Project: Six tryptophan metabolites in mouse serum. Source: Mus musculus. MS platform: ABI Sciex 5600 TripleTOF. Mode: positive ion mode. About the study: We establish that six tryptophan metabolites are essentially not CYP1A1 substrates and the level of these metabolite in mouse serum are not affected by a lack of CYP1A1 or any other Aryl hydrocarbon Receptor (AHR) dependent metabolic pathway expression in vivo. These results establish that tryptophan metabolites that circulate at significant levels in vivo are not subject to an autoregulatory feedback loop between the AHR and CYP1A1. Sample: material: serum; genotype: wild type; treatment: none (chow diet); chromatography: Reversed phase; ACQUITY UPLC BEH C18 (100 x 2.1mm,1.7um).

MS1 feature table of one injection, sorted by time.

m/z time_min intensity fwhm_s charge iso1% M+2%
875.522 10.49 1.1e3 18 2 67 -
873.127 10.49 9.8e2 13 - - -
875.926 10.49 9.7e2 8 - - -
874.025 10.49 9.6e2 13 - - -
988.148 10.49 8.8e2 13 3 195 -
311.145 10.49 8.1e2 13 - - -
877.826 10.49 7.3e2 8 - - -
975.803 10.49 7.1e2 10 3 156 -
967.377 10.49 7.0e2 10 - - -
974.918 10.49 7.0e2 34 3 191 -
876.126 10.49 5.8e2 8 - - -
980.129 10.49 4.7e2 18 - - -
978.252 10.49 4.5e2 10 3 143 -
978.679 10.49 4.4e2 16 3 120 -
980.353 10.49 4.3e2 21 1 76 -
980.235 10.49 4.2e2 21 - - -
978.458 10.49 3.3e2 28 3 164 -
983.030 10.49 2.9e2 28 - - -
990.922 10.49 2.9e2 21 - - -
983.127 10.49 2.8e2 16 - - -
987.351 10.49 2.7e2 13 - - -
991.942 10.49 1.9e2 21 - - -
984.797 10.49 1.8e2 23 - - -
236.161 10.53 1.0e3 8 - - -
975.032 10.53 7.1e2 26 3 240 -
982.909 10.53 4.3e2 21 1 85 -
982.105 10.53 3.8e2 18 - - -
979.233 10.53 2.2e2 16 - - -
319.159 10.58 1.1e3 8 - - -
229.142 10.58 7.5e2 23 - - -
966.362 10.58 4.6e2 13 - - -
987.156 10.58 3.1e2 16 - - -
989.764 10.58 2.9e2 13 - - -
984.565 10.58 2.1e2 18 - - -
936.013 10.58 1.7e2 18 - - -
405.150 10.58 1.6e2 36 - - -
973.469 10.62 1.1e3 18 - - -
974.244 10.62 1.0e3 18 3 147 -
874.127 10.62 9.2e2 13 - - -
986.478 10.62 8.5e2 13 - - -
971.580 10.62 8.3e2 10 - - -
369.191 10.62 7.7e2 8 - - -
986.360 10.62 7.5e2 28 3 120 -
973.583 10.62 7.4e2 16 - - -
986.256 10.62 5.9e2 16 3 195 -
965.375 10.62 4.8e2 16 - - -
989.250 10.62 4.7e2 16 - - -
973.799 10.62 4.7e2 13 3 146 -
877.219 10.62 4.7e2 16 - - -
877.118 10.62 4.5e2 16 - - -
877.022 10.62 3.4e2 13 2 101 -
974.023 10.62 3.4e2 18 - - -
978.012 10.62 2.9e2 10 - - -
971.473 10.66 1.2e3 13 - - -
974.353 10.66 1.2e3 8 3 95 -
325.161 10.75 8.6e2 26 - - -
349.092 10.75 7.2e2 16 - - -
302.175 10.79 1.1e3 16 - - -
653.408 10.84 9.3e2 10 - - -
113.962 10.84 9.0e2 13 - - -
124.964 10.84 7.3e2 16 - - -
112.955 10.84 7.0e2 91 - - -
236.161 10.84 6.7e2 10 - - -
395.165 10.84 5.8e2 31 - - -
96.960 10.84 3.6e2 41 - - -
162.076 10.84 2.8e2 60 - - -
982.693 10.97 1.1e3 16 - - -
986.691 10.97 4.3e2 23 - - -
249.184 10.97 1.4e2 23 - - -
383.205 11.01 1.4e3 13 - - -
167.143 11.01 1.0e3 10 - - -
463.270 11.01 9.4e2 8 - - -
780.544 11.01 7.3e2 18 - - -
464.274 11.01 6.7e2 10 - - -
195.138 11.01 5.9e2 8 - - -
399.190 11.01 5.7e2 26 - - -
970.481 11.01 5.0e2 10 - - -
741.459 11.01 4.4e2 10 - - -
358.195 11.01 3.5e2 16 - - -
353.232 11.01 3.3e2 18 - - -
343.209 11.01 3.1e2 16 - - -
295.152 11.01 2.2e2 36 - - -
278.145 11.01 2.2e2 23 - - -
309.131 11.01 2.0e2 18 - - -
89.939 11.01 1.8e2 83 - - -
301.199 11.01 1.8e2 18 - - -
128.950 11.01 1.6e2 47 - - -
235.131 11.01 1.4e2 39 - - -
56.011 11.01 1.4e2 101 - - -
538.279 11.05 1.2e3 13 1 44 -
319.157 11.05 9.7e2 23 - - -
329.103 11.05 4.1e2 10 - - -
560.262 11.05 3.5e2 23 1 52 -
569.205 11.05 3.3e2 23 - - -
563.336 11.05 3.3e2 13 - - -
267.159 11.05 2.3e2 10 - - -
255.159 11.05 1.3e2 23 - - -
533.325 11.10 3.2e2 23 - - -
453.173 11.10 3.2e2 8 - - -
392.225 11.14 6.6e2 18 - - -
